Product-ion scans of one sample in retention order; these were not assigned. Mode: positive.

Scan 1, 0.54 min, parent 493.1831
m/e	Relative [%]
85.0286	4
107.0492	5
120.0809	100
121.0842	8
148.0395	6
149.0599	4
166.0501	23
166.0865	81
167.0899	8

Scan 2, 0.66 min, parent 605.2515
m/e	Relative [%]
235.1446	18
281.1541	8
443.2024	100
444.2071	23
605.2560	46

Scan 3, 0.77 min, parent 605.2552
m/e	Relative [%]
112.9506	3
235.1468	5
316.8487	4
328.6652	4
396.3385	4
443.2029	100
444.2065	36
605.2562	44

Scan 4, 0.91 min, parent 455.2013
m/e	Relative [%]
85.0296	2
104.1071	28
105.1112	1
112.0133	1
121.1641	1
130.1340	1
140.0701	5
147.0453	2
162.0574	21
163.0598	3
176.0723	2
190.0518	2
277.1212	2
301.0083	1
336.1115	1
386.0477	1
442.1624	1
455.2024	100

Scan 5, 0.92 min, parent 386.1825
m/e	Relative [%]
104.1071	65
121.0298	12
140.0703	16
150.0790	2
162.0569	2
170.0947	2
186.0901	2
209.1410	3
224.9902	2
232.9322	7
267.1335	2
386.1818	100

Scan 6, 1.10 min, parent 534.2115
m/e	Relative [%]
110.0602	5
144.0828	3
146.0601	22
162.0552	13
168.0659	11
179.0511	3
188.0475	4
188.0708	100
189.0742	13
190.0529	4
205.0974	27
206.1008	5
208.0608	5

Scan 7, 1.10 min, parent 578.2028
m/e	Relative [%]
144.0820	4
146.0603	23
188.0708	100
189.0740	12
205.0975	29
206.1032	4

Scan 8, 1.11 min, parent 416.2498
m/e	Relative [%]
89.0606	14
103.0755	35
133.0877	12
140.0702	12
157.0992	5
185.0948	11
194.0473	3
209.1386	100
210.1450	13
284.1650	3

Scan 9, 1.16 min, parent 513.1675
m/e	Relative [%]
109.0296	3
127.0400	3
140.0683	100
141.0734	7
162.0551	35
190.0499	12
208.0639	9
334.0953	5

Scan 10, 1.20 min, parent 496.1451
m/e	Relative [%]
109.0291	3
110.0721	4
162.0564	3
184.9871	2
205.1075	2
300.1410	2
335.0997	2
446.0760	3
496.1426	100

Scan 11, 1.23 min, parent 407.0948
m/e	Relative [%]
81.9709	5
98.8813	5
119.9337	5
144.0127	7
144.0675	10
162.0604	11
176.0395	13
182.0474	12
209.1215	6
210.0428	27
212.0058	6
279.1037	10
295.8950	6
363.0442	8
407.0948	100

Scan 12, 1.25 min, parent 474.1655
m/e	Relative [%]
85.0291	3
109.0298	7
127.0405	9
140.0701	9
145.0507	3
162.0551	100
163.0591	12
190.0501	33
208.0605	31
345.1311	39
346.1392	9

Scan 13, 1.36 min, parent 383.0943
m/e	Relative [%]
85.0293	4
98.9759	5
140.0701	4
185.0423	100
185.1197	8
186.0473	4
213.1260	4
219.0197	7
221.0424	43
222.0477	7
225.1242	6
237.0311	4
251.1065	4
312.8965	4
323.0942	5
339.0436	4
339.1662	8
354.0576	5
365.1824	11
372.1694	4

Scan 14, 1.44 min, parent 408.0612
m/e	Relative [%]
182.0469	3
210.0412	14
238.0388	16
246.0103	4
256.0493	11
264.0178	76
265.0258	8
273.0277	6
282.0284	100
283.0325	12
306.0331	7
336.0452	3
408.0616	39

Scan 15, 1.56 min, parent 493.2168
m/e	Relative [%]
84.0814	1
112.1130	1
124.0882	3
140.0695	2
221.8068	1
330.1480	2
331.1637	17
332.1664	4
372.1584	1
379.1044	1
384.8906	1
394.8564	1
493.2164	100

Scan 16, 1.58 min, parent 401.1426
m/e	Relative [%]
86.0975	6
89.0607	4
119.0506	4
147.0443	100
148.0496	10
176.0709	11
193.1463	4
222.0765	9
223.1580	5
373.0857	4

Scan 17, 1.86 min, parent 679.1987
m/e	Relative [%]
81.0338	3
109.0285	14
127.0391	6
162.0552	100
163.0586	10
190.0500	41
191.0536	4
208.0607	28
209.0639	3
270.0759	8
316.0825	8
334.0919	8
352.1031	3
478.1349	5

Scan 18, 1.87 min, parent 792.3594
m/e	Relative [%]
97.0296	3
121.0299	21
145.0304	17
147.0442	100
148.0489	4
177.0549	80
178.0597	6
204.1047	13
211.0621	5
233.1308	3
234.1163	34
235.1203	4
237.0338	3
283.0833	4
304.2055	12
438.0902	5
454.2593	5
484.2701	4
630.3157	13
631.3130	5
762.3833	4
792.3533	33

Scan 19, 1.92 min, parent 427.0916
m/e	Relative [%]
98.9766	9
103.0543	6
116.9858	5
131.0493	44
132.0540	3
150.0776	100
151.0819	7
163.0756	14
185.0450	4
204.0093	5
222.0201	18
233.0121	4
237.0439	13
251.0225	9
261.0433	59
262.0469	10
267.0298	5
279.0538	23
280.0573	4
295.1143	19
296.1175	4
411.2067	3

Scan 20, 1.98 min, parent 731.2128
m/e	Relative [%]
150.0552	11
166.0501	20
178.0500	100
179.0535	10
194.0449	24
196.0606	26
212.0555	9
357.1097	11
358.1183	5

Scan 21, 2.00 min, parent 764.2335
m/e	Relative [%]
85.0286	5
138.0551	5
147.0443	5
166.0501	91
167.0535	7
194.0450	100
195.0484	11
212.0556	72
213.0589	8
362.2067	3
447.3479	4

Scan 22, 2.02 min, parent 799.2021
m/e	Relative [%]
185.0422	78
186.0455	6
191.0552	12
203.0526	16
231.0477	49
232.0507	5
246.0372	3
396.0905	14
413.1778	3
426.1009	100
427.1041	21
495.0838	6

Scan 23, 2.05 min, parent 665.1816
m/e	Relative [%]
81.0337	4
85.0285	4
109.0286	14
127.0392	6
131.0497	3
162.0552	100
163.0589	11
190.0500	38
191.0540	4
208.0607	25
209.0643	3
270.0757	6
316.0818	9
334.0927	5
478.1327	4

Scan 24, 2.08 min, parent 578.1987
m/e	Relative [%]
130.0652	5
138.0551	3
140.0707	8
145.0761	4
150.0551	5
157.0763	28
158.0798	3
203.0817	100
204.0852	14
214.0712	8
325.1182	12
342.1453	26
343.1485	6
578.1977	4

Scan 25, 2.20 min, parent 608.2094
m/e	Relative [%]
118.0864	37
121.0285	3
130.0654	5
131.0494	4
157.0763	31
158.0798	4
170.0814	22
203.0816	100
204.0852	13
231.1380	4
244.0816	3
355.1293	9
372.1556	18
373.1586	5
493.2804	4

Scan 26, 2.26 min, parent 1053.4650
m/e	Relative [%]
515.2629	100
516.2668	33
561.1954	58
562.1960	17

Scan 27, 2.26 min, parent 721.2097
m/e	Relative [%]
109.0286	11
127.0391	6
162.0552	100
163.0587	11
190.0500	39
191.0533	5
208.0607	29
209.0641	4
270.0761	6
316.0816	6
334.0922	9
352.1033	6

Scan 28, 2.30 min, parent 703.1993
m/e	Relative [%]
109.0285	9
127.0390	5
162.0551	100
163.0586	10
190.0499	37
191.0534	4
208.0605	22
262.0709	3
270.0759	6
298.0704	4
316.0814	7
334.0919	6

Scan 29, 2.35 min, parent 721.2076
m/e	Relative [%]
81.0337	4
109.0285	11
127.0390	6
162.0551	100
163.0586	9
190.0499	42
191.0535	5
208.0606	28
209.0640	3
262.0711	3
270.0760	6
316.0812	8
334.0920	8
352.1033	4

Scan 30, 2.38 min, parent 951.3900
m/e	Relative [%]
119.0492	7
147.0441	100
148.0474	9
162.0551	33
190.0499	10
203.1179	7
204.1021	46
205.1055	5
208.0603	5
218.1173	4
221.1288	4
274.1911	6
275.1794	6
292.2014	16
293.2049	3
438.2388	9
439.2425	3
789.3355	17
790.3380	11
951.3842	6

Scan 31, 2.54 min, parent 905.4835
m/e	Relative [%]
145.0285	7
147.0441	55
148.0474	5
177.0547	36
203.1181	9
204.1021	88
205.1053	11
218.1179	7
221.1287	14
234.1125	27
274.1911	13
275.1743	22
292.2016	80
293.2046	15
304.2017	5
305.1833	5
322.2125	25
323.2149	5
438.2390	100
439.2421	29
468.2495	93
469.2524	31

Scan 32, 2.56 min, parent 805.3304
m/e	Relative [%]
109.0288	13
145.0303	10
146.0618	8
147.0441	72
162.0550	100
163.0390	56
163.0605	10
177.0547	15
190.0501	29
203.1212	13
204.1021	73
207.0652	28
208.0640	12
220.0969	29
234.1162	12
274.1951	12
292.2013	18
308.2014	10
454.2360	16
659.3035	9
660.3190	12
805.3315	41

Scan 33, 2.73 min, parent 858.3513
m/e	Relative [%]
109.0297	4
121.0289	7
127.0405	4
131.0494	11
147.0442	12
151.0396	6
161.0602	7
162.0552	22
163.0777	4
175.0397	6
177.0549	18
190.0496	7
204.1055	4
205.0504	5
207.0655	17
208.0641	11
314.1851	6
490.2314	61
491.2346	15
520.2429	11
521.2552	4
858.3437	100

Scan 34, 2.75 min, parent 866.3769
m/e	Relative [%]
119.0507	3
145.0285	27
147.0441	10
162.0550	11
175.0391	18
177.0548	100
178.0583	9
190.0526	4
204.1050	4
207.0655	58
208.0691	7
233.1285	5
234.1125	42
235.1201	6
304.2022	8
305.1913	6
322.2125	19
323.2206	4
498.2604	15
499.2647	5
690.3368	4
866.3710	21

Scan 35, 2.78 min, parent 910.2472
m/e	Relative [%]
109.0285	9
127.0392	6
147.0441	3
162.0552	100
163.0587	9
177.0549	8
190.0500	41
191.0535	5
207.0685	4
208.0640	29
262.0715	3
270.0764	6
316.0820	7
334.0918	9
352.1033	7

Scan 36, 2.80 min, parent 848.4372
m/e	Relative [%]
119.0505	8
131.0492	8
146.0600	8
147.0442	100
148.0475	15
162.0573	14
175.0413	6
177.0549	10
203.1180	11
204.1022	54
205.1054	10
207.0653	20
211.1152	7
213.1277	28
231.1381	15
274.1914	11
292.2012	14
438.2464	7
812.4080	17
813.4141	13
830.4208	23
831.4304	12

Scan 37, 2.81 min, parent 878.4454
m/e	Relative [%]
109.0297	11
145.0286	25
146.0608	18
147.0442	47
162.0549	32
174.0576	9
177.0548	100
178.0581	17
190.0527	15
203.1210	10
204.1021	54
205.1083	11
207.0654	18
211.1151	12
213.1275	22
231.1418	25
292.2067	19
468.2490	23
469.2599	12
842.4212	14
860.4296	24
861.4504	10

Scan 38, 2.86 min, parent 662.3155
m/e	Relative [%]
109.0296	17
127.0408	13
131.0509	17
145.0303	18
146.0622	14
147.0443	56
161.0619	17
162.0573	37
162.0695	14
163.0413	14
177.0547	100
178.0613	12
180.0808	14
191.0706	29
192.0782	75
193.0838	11
204.1020	74
207.0687	20
292.2062	14
321.0766	23
516.2785	12
662.3059	81

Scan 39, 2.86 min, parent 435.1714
m/e	Relative [%]
147.0442	4
167.0704	4
181.0497	7
233.0808	4
306.0518	3
348.0875	3
349.0712	12
366.0977	9
367.0813	3
378.0976	100
420.1446	74

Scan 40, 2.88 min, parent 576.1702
m/e	Relative [%]
85.0286	9
119.0493	8
140.0683	21
147.0441	15
162.0573	6
175.0392	39
176.0427	5
177.0548	11
207.0654	100
208.0697	13
287.0557	4
299.0547	24
323.0552	4
325.0699	5
329.0714	6
339.0930	5
353.0657	4
367.0811	9
395.0766	21
413.0871	24
414.0908	5
431.0976	19

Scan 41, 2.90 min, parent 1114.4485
m/e	Relative [%]
91.0545	7
109.0297	3
119.0495	12
145.0285	10
147.0442	100
148.0496	9
162.0575	7
177.0548	42
178.0583	5
190.0531	4
203.1214	8
204.1022	39
205.1081	4
207.0655	9
218.1209	3
274.1961	4
292.2052	3
542.2141	4
776.3537	4
1114.4609	5

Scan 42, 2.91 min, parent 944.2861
m/e	Relative [%]
109.0286	10
127.0407	8
140.0701	5
145.0286	16
146.0618	4
147.0441	8
162.0552	100
163.0393	9
163.0589	10
174.0577	3
175.0415	6
177.0548	76
178.0583	7
190.0501	40
191.0561	5
207.0654	18
208.0639	33
209.0671	5
316.0868	5
334.0984	10
339.1137	3
352.1021	7

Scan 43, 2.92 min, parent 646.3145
m/e	Relative [%]
127.0407	7
137.0598	30
147.0443	100
148.0497	10
155.1182	37
162.0573	24
172.1446	30
177.0550	27
201.0548	28
204.1021	37
277.0862	12
290.0611	9
292.2021	18
305.0799	42
306.0889	8
309.1162	9
318.1812	23
325.1120	8
337.1071	64
338.1115	16
482.2747	7
646.3115	30

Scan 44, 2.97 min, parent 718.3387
m/e	Relative [%]
91.0544	4
119.0493	14
147.0442	100
148.0475	9
162.0550	4
177.0547	4
203.1178	7
204.1022	37
205.1056	5
207.0658	4
218.1186	4
274.1908	6
275.1722	3
292.2016	8
438.2390	4
572.2950	5
718.3340	27

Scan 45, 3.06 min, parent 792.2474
m/e	Relative [%]
97.0296	4
109.0297	12
127.0405	9
131.0504	4
145.0306	9
146.0603	24
147.0441	24
162.0551	45
174.0556	13
175.0417	10
177.0550	48
190.0523	11
192.0674	4
204.1050	8
207.0654	22
208.0644	8
230.0459	11
231.1400	5
265.1581	4
374.0856	31
441.2112	4
792.2483	100

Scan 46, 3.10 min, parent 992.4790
m/e	Relative [%]
119.0492	10
146.0600	5
147.0442	100
148.0475	10
162.0551	11
177.0548	6
203.1177	5
204.1022	46
205.1084	5
207.0655	7
213.1276	57
214.1310	9
218.1181	4
274.1911	6
366.1554	6
436.2439	5
437.2404	4
454.2534	7
600.2925	7
974.4653	20
975.4672	15
976.4651	4

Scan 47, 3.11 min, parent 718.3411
m/e	Relative [%]
119.0491	20
127.0402	8
131.0509	10
140.0684	15
146.0615	9
147.0442	100
148.0500	10
162.0573	22
167.0722	8
175.0405	8
177.0549	25
181.0518	12
190.0526	10
191.0703	17
204.1022	43
207.0651	23
213.1279	15
292.2061	9
438.2433	8
572.3099	20
573.3091	8
718.3380	25

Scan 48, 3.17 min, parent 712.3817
m/e	Relative [%]
119.0493	6
147.0442	100
148.0475	10
162.0552	5
177.0551	4
203.1182	6
204.1022	37
205.1059	5
218.1180	4
274.1916	6
292.2018	8
438.2384	5
566.3439	5
712.3814	32

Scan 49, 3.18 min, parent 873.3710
m/e	Relative [%]
146.0600	4
147.0444	4
162.0548	7
177.0549	10
207.0657	5
433.1737	100
434.1768	27
463.1843	95
464.1877	28

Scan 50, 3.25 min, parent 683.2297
m/e	Relative [%]
147.0442	21
162.0553	12
177.0548	12
204.1048	4
205.0474	100
206.0507	12
207.0683	6
232.0741	5
245.0780	9
457.1544	4
458.1528	10
459.1667	4
683.2318	30

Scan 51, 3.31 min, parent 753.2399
m/e	Relative [%]
109.0295	6
127.0392	13
131.0508	6
134.0465	9
145.0303	7
146.0603	30
147.0441	16
162.0574	10
174.0553	14
175.0410	3
177.0550	21
192.0657	9
205.0475	100
206.0514	14
207.0658	12
213.1309	6
301.0683	28
447.3555	6
625.1880	6

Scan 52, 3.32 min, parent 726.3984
m/e	Relative [%]
119.0493	6
147.0442	100
148.0475	10
203.1182	6
204.1021	36
205.1056	4
218.1177	4
274.1910	8
275.1721	3
292.2015	8
438.2390	5
580.3594	6
726.3967	32

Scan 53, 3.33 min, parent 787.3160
m/e	Relative [%]
85.0292	4
109.0293	10
119.0500	9
127.0404	10
131.0506	6
145.0300	6
146.0625	16
147.0441	32
161.0614	6
162.0573	28
167.0721	5
175.0416	34
177.0548	29
184.0752	5
190.0513	6
207.0654	86
208.0709	15
232.0741	11
347.1441	11
577.2386	15
578.2377	6
787.3149	100

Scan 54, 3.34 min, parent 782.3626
m/e	Relative [%]
86.0966	11
105.0710	4
125.0000	6
133.0665	4
146.0604	11
147.0442	6
159.1172	5
161.0601	14
162.0573	14
174.0574	4
177.0549	10
184.0735	100
185.0768	6
187.1483	9
190.0527	5
193.0861	13
207.0684	4
213.1275	28
214.1340	4
215.1446	5
231.1381	7
375.1875	3

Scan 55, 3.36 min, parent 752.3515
m/e	Relative [%]
103.0555	9
131.0492	76
132.0542	7
137.0616	5
147.0461	9
162.0553	8
163.0755	44
164.0816	5
177.0546	12
187.1484	8
205.0473	100
206.0508	6
213.1275	64
214.1310	11
215.1463	5
231.1381	30
232.1456	6
301.0678	37
302.0782	5
375.1903	9
393.1917	9
528.1704	5

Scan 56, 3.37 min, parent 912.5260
m/e	Relative [%]
109.0297	5
119.0491	7
127.0408	4
146.0620	11
147.0441	100
148.0495	9
162.0553	11
174.0577	5
177.0547	11
203.1213	6
204.1021	45
205.1053	6
207.0655	7
274.1911	7
292.2008	8
736.3774	6
737.3972	4
776.4078	9
777.4285	5
876.5016	9
877.5115	6
894.5305	4

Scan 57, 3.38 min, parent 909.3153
m/e	Relative [%]
109.0297	15
127.0395	9
146.0602	25
147.0442	26
161.0615	5
162.0553	46
163.0405	5
174.0569	6
177.0549	47
190.0528	14
205.0474	100
206.0538	20
207.0661	30
213.1302	17
232.0743	13
233.0802	5
455.1392	12
456.1372	6
457.1544	16
471.1622	59
472.1746	16
909.3143	24

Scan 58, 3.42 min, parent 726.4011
m/e	Relative [%]
91.0552	3
109.0293	3
119.0507	13
145.0295	4
146.0616	4
147.0442	100
148.0491	5
162.0555	16
175.0393	19
177.0548	31
190.0518	3
204.1022	46
205.1090	4
207.0653	54
208.0708	4
218.1214	4
275.1775	4
292.2074	4
447.3568	4
580.3619	17
581.3672	4
726.3985	36

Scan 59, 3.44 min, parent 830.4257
m/e	Relative [%]
91.0541	4
119.0492	7
147.0442	100
148.0477	11
162.0551	4
177.0547	4
203.1178	11
204.1021	63
205.1055	8
213.1276	70
214.1309	10
218.1187	6
274.1912	11
275.1790	7
292.2015	17
357.1708	4
438.2391	15
439.2431	5
666.3751	8
812.4117	39
813.4158	24
814.4235	8

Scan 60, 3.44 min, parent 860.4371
m/e	Relative [%]
145.0286	27
147.0442	29
177.0548	97
178.0583	11
203.1212	10
204.1022	67
205.1052	9
213.1276	100
214.1310	16
231.1382	6
234.1125	7
248.1319	6
274.1913	12
275.1793	12
292.2018	32
322.2128	9
357.1703	7
468.2495	43
469.2527	14
842.4229	42
843.4254	28
844.4352	12

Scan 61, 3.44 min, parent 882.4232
m/e	Relative [%]
85.0291	4
109.0297	13
127.0401	12
131.0510	12
145.0285	21
146.0620	18
147.0463	15
162.0553	28
174.0564	5
175.0412	6
177.0548	74
178.0601	7
190.0517	7
207.0652	20
212.0711	4
213.1306	4
314.1876	5
433.1760	22
434.1823	5
490.2314	77
491.2365	21
882.4168	100

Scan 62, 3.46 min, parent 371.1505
m/e	Relative [%]
107.0505	15
124.0870	28
129.0712	6
137.0599	42
147.0441	19
159.0826	11
161.0619	15
167.0706	100
175.0757	33
177.0572	12
187.0755	37
207.0685	11
211.1120	35
217.0865	19
219.0674	10
249.0951	6
281.1216	17
300.1019	10
309.1161	17
321.1166	9
341.1415	8
353.1430	9

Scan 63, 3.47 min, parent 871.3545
m/e	Relative [%]
109.0298	3
127.0401	2
131.0503	3
145.0286	8
146.0601	6
147.0462	4
162.0574	6
167.0728	5
177.0548	36
181.0497	9
190.0519	2
207.0684	5
213.1294	2
291.1391	4
331.0611	2
381.1381	3
397.1371	4
419.1631	1
545.1890	1
565.2042	3
595.2184	4
871.3535	100

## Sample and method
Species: Zea mays
Instrument: Q-Exactive
Study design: Corn tissue was incubated with Bacillus subtilis and compared with untreated control corn. Plant tissues were dissected and extracted with methanol for untargeted LC-MS/MS profiling, with samples arranged in multi-well plates.
Preparation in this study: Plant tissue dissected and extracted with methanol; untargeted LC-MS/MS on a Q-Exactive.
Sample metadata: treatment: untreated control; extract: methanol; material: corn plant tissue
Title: Corn-Bacillus Interaction V
